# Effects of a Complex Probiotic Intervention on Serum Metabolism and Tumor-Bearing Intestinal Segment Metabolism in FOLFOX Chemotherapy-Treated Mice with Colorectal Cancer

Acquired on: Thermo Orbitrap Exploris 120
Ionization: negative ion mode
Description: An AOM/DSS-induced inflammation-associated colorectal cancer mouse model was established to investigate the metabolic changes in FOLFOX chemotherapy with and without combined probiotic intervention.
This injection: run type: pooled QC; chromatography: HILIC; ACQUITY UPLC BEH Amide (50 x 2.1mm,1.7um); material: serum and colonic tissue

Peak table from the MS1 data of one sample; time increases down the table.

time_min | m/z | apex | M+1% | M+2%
0.10 | 732.344 | 2.3e4 | - | -
0.14 | 688.778 | 2.6e4 | - | -
0.15 | 137.010 | 2.3e4 | - | -
0.22 | 351.016 | 1.2e6 | - | -
0.23 | 109.029 | 1.6e6 | - | -
0.23 | 253.049 | 1.4e6 | - | -
0.24 | 183.011 | 1.9e6 | - | -
0.24 | 73.029 | 1.1e6 | - | -
0.25 | 301.037 | 1.9e6 | - | -
0.26 | 294.004 | 1.5e6 | - | -
0.26 | 261.006 | 1.2e6 | - | -
0.27 | 1014.781 | 2.0e6 | - | -
0.27 | 1042.239 | 2.0e6 | 81 | 73
0.28 | 192.980 | 1.2e6 | - | -
0.35 | 983.808 | 1.9e6 | - | -
0.35 | 1089.823 | 1.9e6 | - | -
0.35 | 1114.832 | 1.9e6 | - | -
0.35 | 1087.808 | 1.6e6 | - | -
0.35 | 1042.831 | 1.6e6 | - | -
0.36 | 335.078 | 1.8e6 | - | -
0.36 | 599.441 | 1.4e6 | - | -
0.36 | 148.972 | 1.3e6 | - | -
0.36 | 604.459 | 7.6e5 | - | -
0.37 | 627.460 | 2.0e6 | - | -
0.37 | 204.980 | 2.0e6 | - | -
0.37 | 588.504 | 1.7e6 | - | -
0.38 | 215.001 | 1.5e6 | - | -
0.38 | 284.245 | 1.2e6 | - | -
0.38 | 112.985 | 1.1e6 | - | -
0.39 | 167.060 | 2.0e6 | - | -
0.39 | 265.217 | 1.7e6 | - | -
0.39 | 531.439 | 1.7e6 | - | -
0.39 | 148.040 | 1.4e6 | - | -
0.40 | 119.975 | 1.9e6 | - | -
0.42 | 151.947 | 6.3e5 | - | -
0.42 | 146.965 | 5.8e5 | - | -
0.43 | 746.503 | 1.8e6 | - | -
0.43 | 265.180 | 1.8e6 | - | -
0.43 | 309.205 | 1.7e6 | - | -
0.43 | 445.188 | 1.4e6 | - | -
